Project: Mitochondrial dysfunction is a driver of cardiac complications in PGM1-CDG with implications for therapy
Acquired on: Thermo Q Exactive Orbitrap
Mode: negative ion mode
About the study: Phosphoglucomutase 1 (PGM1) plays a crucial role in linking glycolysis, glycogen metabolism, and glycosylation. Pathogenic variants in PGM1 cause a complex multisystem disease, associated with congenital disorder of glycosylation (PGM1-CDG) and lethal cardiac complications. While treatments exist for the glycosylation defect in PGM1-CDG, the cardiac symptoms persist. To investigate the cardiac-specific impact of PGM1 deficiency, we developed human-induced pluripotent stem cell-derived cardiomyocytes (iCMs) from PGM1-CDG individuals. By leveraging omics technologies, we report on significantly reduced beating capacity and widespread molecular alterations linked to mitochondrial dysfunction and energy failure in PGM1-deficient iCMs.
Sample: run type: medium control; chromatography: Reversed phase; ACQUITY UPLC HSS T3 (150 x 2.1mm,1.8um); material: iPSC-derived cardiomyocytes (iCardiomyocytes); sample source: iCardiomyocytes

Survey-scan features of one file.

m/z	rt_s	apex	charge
330.228	1452	2.2e6	-
337.285	1452	9.8e5	-
316.212	1453	5.1e5	-
73.030	1453	1.0e7	-
385.306	1453	2.8e6	1
358.222	1453	9.2e5	-
271.085	1454	1.0e6	-
331.231	1454	3.8e5	-
298.202	1454	6.0e6	1
270.091	1455	1.3e6	-
281.187	1455	7.7e5	-
302.197	1455	2.2e6	1
496.347	1456	3.9e5	-
270.171	1457	4.5e6	-
455.312	1457	2.0e6	-
511.412	1457	4.2e5	-
527.407	1457	3.7e5	-
310.238	1457	3.7e5	-
74.033	1457	2.4e6	-
441.333	1457	7.0e5	1
552.438	1457	4.6e5	1
297.181	1458	1.4e6	1
491.274	1458	9.1e5	-
439.281	1458	6.9e5	-
450.235	1458	5.8e5	-
439.317	1458	5.5e5	-
100.934	1458	9.2e6	-
294.132	1458	9.7e5	-
271.174	1458	7.1e5	-
557.283	1458	7.0e5	-
386.254	1458	5.8e5	-
225.683	1458	4.7e5	-
508.340	1458	4.4e5	-
469.292	1459	4.7e6	1
227.142	1459	4.4e6	1
469.328	1459	2.2e6	1
497.359	1459	1.7e6	1
726.418	1459	5.4e5	-
210.141	1459	5.2e5	-
418.263	1459	5.2e5	-
388.270	1459	3.7e5	-
724.412	1459	4.6e6	-
385.270	1459	1.7e6	-
495.344	1459	1.3e6	-
227.154	1459	8.6e5	-
973.540	1459	8.5e5	1
147.030	1459	6.7e5	-
481.292	1459	5.6e5	-
402.106	1459	4.1e5	-
526.386	1459	4.1e5	-
327.072	1459	3.8e5	-
116.929	1460	1.0e7	-
182.155	1460	3.4e6	1
262.121	1460	1.5e6	1
541.350	1460	9.4e5	1
521.324	1460	8.5e5	1
380.077	1460	7.0e5	-
456.316	1460	6.2e5	-
513.319	1460	5.1e5	-
654.506	1460	4.0e5	-
586.335	1460	3.6e5	-
229.152	1461	1.2e6	-
210.143	1461	8.2e5	-
401.265	1461	6.0e5	-
225.157	1461	5.5e5	-
77.674	1461	5.4e5	-
406.208	1461	4.5e5	-
311.122	1461	4.5e5	-
128.108	1461	6.7e6	-
126.129	1461	2.5e6	1
326.069	1461	2.5e6	-
725.415	1461	2.0e6	-
324.121	1461	1.1e6	-
566.454	1461	1.1e6	1
493.328	1461	8.1e5	-
386.273	1461	4.5e5	-
124.113	1461	4.2e5	-
346.103	1461	4.0e5	-
580.434	1461	4.0e5	-
553.313	1461	3.7e5	-
100.934	1462	8.8e6	-
227.142	1462	5.2e6	-
322.132	1462	1.5e6	1
210.144	1462	1.4e6	-
510.392	1462	1.2e6	-
284.150	1462	1.1e6	-
438.216	1462	9.1e5	-
524.371	1462	5.6e5	-
264.118	1462	4.4e5	-
438.223	1462	4.3e5	-
322.163	1462	3.8e5	-
225.684	1462	6.0e5	-
226.608	1462	5.9e5	-
336.148	1462	4.5e5	-
522.391	1462	3.8e5	-
228.149	1463	7.4e6	-
226.156	1463	1.4e6	-
429.260	1463	5.1e5	-
453.323	1463	4.1e5	-
467.313	1463	2.4e6	-
491.253	1463	5.0e5	-
555.329	1463	4.2e5	-
240.160	1465	9.4e6	-
284.103	1465	6.1e5	-
147.030	1465	5.6e5	-
509.323	1465	4.5e5	-
211.147	1466	1.7e6	-
258.171	1466	1.6e6	1
421.307	1466	6.4e5	-
468.316	1466	6.1e5	-
129.111	1466	6.1e5	-
628.283	1466	5.5e5	-
155.033	1466	5.5e5	-
336.142	1466	4.8e5	-
99.009	1466	4.1e5	-
200.129	1467	3.6e6	-
226.173	1467	3.8e5	-
226.180	1467	9.9e5	-
225.157	1467	5.3e5	-
227.138	1467	4.6e5	-
468.344	1467	4.2e5	-
100.934	1468	8.7e6	-
258.134	1468	5.3e6	1
226.154	1468	2.0e6	-
210.158	1468	7.0e5	-
225.684	1468	6.4e5	-
226.608	1468	6.1e5	-
226.167	1468	4.3e5	-
170.122	1468	3.7e5	-
468.308	1469	6.7e5	1
246.126	1469	6.6e5	-
508.348	1469	5.0e5	-
226.054	1470	8.6e5	-
243.123	1470	4.4e5	-
590.382	1470	4.2e5	-
100.934	1470	9.0e6	-
540.365	1470	4.0e5	-
98.939	1471	5.2e5	-
210.160	1471	5.0e5	-
240.160	1471	9.4e6	-
147.030	1471	8.0e5	-
453.279	1471	4.4e5	-
227.142	1472	2.8e6	-
124.040	1472	6.8e5	-
390.150	1473	1.2e6	-
201.132	1473	4.9e5	-
351.264	1473	4.3e5	-
340.176	1473	4.0e5	-
210.181	1473	3.6e5	-
226.110	1473	7.3e5	-
210.118	1473	4.3e5	-
536.371	1473	3.8e5	-
226.152	1474	3.3e6	-
210.154	1474	1.8e6	-
285.262	1474	3.2e6	-
210.145	1474	3.0e6	-
210.157	1474	1.2e6	-
292.152	1474	1.0e6	-
301.176	1474	5.2e5	-
437.223	1475	6.5e5	-
73.028	1476	1.3e6	-
497.323	1476	5.5e5	-
210.145	1478	2.1e6	-
338.269	1479	5.7e5	-
225.113	1479	4.3e5	-
525.355	1479	2.2e6	-
481.328	1479	5.4e5	-
313.213	1480	1.3e6	1
212.166	1481	4.4e6	1
223.145	1481	1.2e6	-
347.233	1481	1.1e6	1
359.226	1481	4.7e5	-
237.197	1481	3.8e5	-
344.170	1481	3.8e5	-
142.124	1481	5.5e6	1
251.176	1481	1.5e6	1
574.387	1481	1.1e6	1
471.308	1481	9.3e5	1
526.359	1481	7.4e5	-
407.255	1481	3.9e5	-
191.108	1482	7.1e5	-
226.140	1483	1.7e6	-
301.213	1483	5.5e5	-
342.228	1485	1.0e7	1
312.127	1485	2.1e6	1
310.166	1485	1.6e6	1
509.360	1485	4.6e6	1
183.139	1485	1.5e6	-
240.124	1485	1.2e6	-
266.140	1485	8.8e5	-
152.072	1485	4.1e5	-
287.150	1485	3.8e5	-
285.182	1486	5.7e5	-
292.155	1486	4.1e5	-
166.124	1486	9.6e5	-
328.176	1486	6.8e5	-
171.103	1486	6.6e5	-
132.943	1486	5.8e5	-
537.319	1486	4.5e5	-
184.134	1487	5.2e6	1
140.145	1487	5.4e5	-
99.009	1487	3.9e5	-
345.210	1487	6.9e5	-
340.285	1488	5.4e5	-
456.296	1488	5.3e5	-
237.161	1488	5.2e5	-
511.339	1489	2.6e6	1
116.929	1489	1.1e7	-
229.144	1489	1.1e7	1
454.281	1489	6.7e5	-
320.163	1489	5.1e5	-
344.207	1490	3.5e6	-
319.215	1490	7.1e5	-
213.133	1490	4.7e5	-
510.392	1490	1.9e6	1
539.334	1490	9.0e5	-
330.191	1490	6.5e5	-
370.186	1490	5.4e5	-
340.139	1490	4.3e5	-
343.259	1491	1.1e7	1
283.239	1491	2.6e6	-
199.134	1491	1.1e6	-
159.103	1492	6.3e6	-
209.166	1492	6.7e5	-
324.145	1492	5.8e5	-
225.161	1492	4.8e5	-
112.052	1492	3.8e5	-
168.067	1492	3.7e5	-
242.176	1493	5.6e6	-
238.108	1493	9.8e5	-
138.092	1493	6.7e5	-
289.165	1494	8.4e5	-
116.921	1495	4.5e6	-
243.171	1495	2.7e6	1
209.118	1495	7.4e5	-
352.157	1495	5.4e5	-
284.242	1495	4.1e5	-
238.145	1495	1.8e6	-
197.118	1495	7.6e5	-
187.098	1495	7.0e5	-
312.181	1496	3.8e6	1
483.308	1496	6.3e5	-
411.122	1496	3.9e5	-
523.339	1497	1.3e6	1
296.150	1497	1.1e6	-
210.145	1497	9.5e5	-
243.179	1497	7.8e5	-
356.207	1498	2.6e6	1
236.096	1498	7.6e5	-
359.291	1498	4.5e5	-
298.165	1499	1.2e6	1
213.150	1499	1.1e6	-
235.973	1499	4.0e5	-
222.150	1499	1.2e6	-
265.200	1499	3.7e5	-
210.155	1500	8.4e5	-
256.119	1501	6.3e5	-
227.176	1502	2.4e6	1
268.155	1503	4.9e6	1
116.929	1504	1.1e7	-
272.186	1505	2.1e6	-
257.159	1505	1.8e6	-
157.087	1505	1.5e6	-
304.176	1505	3.9e5	-
507.345	1506	1.8e6	-
347.233	1506	1.7e6	1
574.387	1506	7.5e5	-
256.155	1507	1.3e7	-
223.095	1507	5.1e6	1
354.191	1507	2.3e6	1
407.255	1507	7.1e5	-
424.306	1507	4.8e5	-
327.265	1507	4.8e5	-
354.264	1507	4.5e5	-
225.150	1508	1.0e6	-
254.176	1508	6.4e6	1
255.171	1508	5.9e5	-
199.145	1508	5.5e5	-
338.269	1509	3.7e5	-
305.098	1509	4.9e5	-
367.296	1510	1.2e6	-
369.275	1512	5.2e5	-
305.223	1512	4.2e5	-
226.140	1512	3.9e5	-
285.218	1512	5.8e5	-
324.181	1512	4.1e5	-
295.202	1513	1.4e7	1
155.002	1513	1.5e6	-
239.176	1513	1.3e6	1
116.929	1513	9.8e6	-
522.355	1513	2.2e6	1
153.092	1513	1.1e6	-
187.134	1513	5.4e5	-
166.087	1513	4.0e5	-
243.208	1513	3.7e5	-
303.228	1514	2.3e6	1
208.101	1516	6.7e5	-
284.150	1517	2.0e6	1
230.176	1517	4.4e5	-
211.153	1517	1.0e7	-
201.150	1517	8.8e5	-
295.155	1517	6.9e5	-
160.106	1517	5.8e5	-
220.134	1517	5.5e5	-
210.155	1517	4.7e5	-
295.238	1517	4.2e5	-
340.212	1518	6.6e6	1
284.186	1518	2.9e6	-
210.145	1518	5.6e5	-
422.291	1518	3.9e5	-
383.291	1518	3.9e5	-
143.108	1518	1.2e7	1
214.181	1518	1.7e6	-
209.106	1518	1.2e6	-
372.202	1518	5.4e5	-
194.155	1518	4.7e5	-
225.111	1518	4.3e5	-
290.197	1518	4.3e5	-
226.151	1519	4.4e5	-
285.190	1520	4.1e5	-
155.071	1520	1.5e6	-
264.160	1520	8.9e5	-
151.077	1521	6.3e5	-
328.249	1521	5.5e5	-
302.233	1521	4.6e5	-
237.161	1521	4.2e5	-
296.186	1522	1.2e7	1
288.181	1522	5.9e6	1
119.035	1522	4.7e6	-
243.171	1522	1.9e6	-
301.213	1522	1.6e6	1
241.192	1522	1.4e6	1
143.071	1522	7.2e5	-
592.470	1522	4.1e5	-
99.009	1522	4.1e5	-
411.322	1522	9.4e5	1
425.338	1523	1.4e7	1
297.218	1523	2.0e6	1
303.192	1523	1.9e6	-
507.417	1523	4.8e5	-
378.189	1523	4.8e5	-
453.370	1523	4.6e5	-
277.192	1523	4.3e5	-
98.061	1524	4.2e6	-
226.181	1524	2.2e6	-
207.150	1524	1.6e6	1
312.127	1525	1.6e6	1
293.187	1525	6.2e5	-
240.153	1525	5.8e5	-
154.124	1525	9.5e5	-
536.371	1525	7.0e5	1
210.155	1526	3.7e5	-
73.030	1527	4.0e6	-
322.163	1527	3.7e6	1
184.171	1527	2.3e6	1
171.122	1527	8.7e5	-
503.310	1527	8.3e5	1
451.318	1527	5.3e5	-
404.166	1527	4.0e5	-
481.329	1527	3.3e6	1
467.313	1527	2.5e6	1
399.286	1527	8.4e5	1
521.360	1527	6.9e5	1
489.295	1527	6.4e5	-
236.202	1527	6.4e5	-
272.150	1527	5.3e5	-
539.371	1527	5.2e5	-
606.486	1527	4.7e5	-
253.144	1527	4.7e5	-
341.207	1527	4.7e5	-
538.387	1527	3.9e5	-
498.355	1528	1.8e6	1
413.302	1528	1.6e6	1
484.339	1528	1.1e6	1
469.329	1528	8.0e5	1
268.191	1528	4.4e6	-
266.176	1529	7.8e6	1
257.187	1529	4.4e6	1
317.207	1529	2.2e6	1
171.150	1529	1.7e6	-
85.030	1529	1.1e6	-
537.355	1529	7.0e5	-
219.143	1529	6.8e5	-
291.171	1529	4.0e5	-
233.118	1529	9.9e5	-
210.114	1529	6.7e5	-
385.306	1530	1.1e6	1
280.155	1530	7.4e5	-
342.191	1531	7.4e5	-
269.195	1531	7.1e5	-
240.168	1531	4.6e5	-
350.233	1532	1.1e6	1
523.376	1533	4.1e6	1
325.213	1533	1.1e6	-
509.360	1533	3.0e6	1
525.391	1533	1.9e6	1
284.214	1533	4.0e5	-
511.376	1534	1.4e6	1
524.407	1534	8.9e5	1
318.183	1534	8.5e5	-
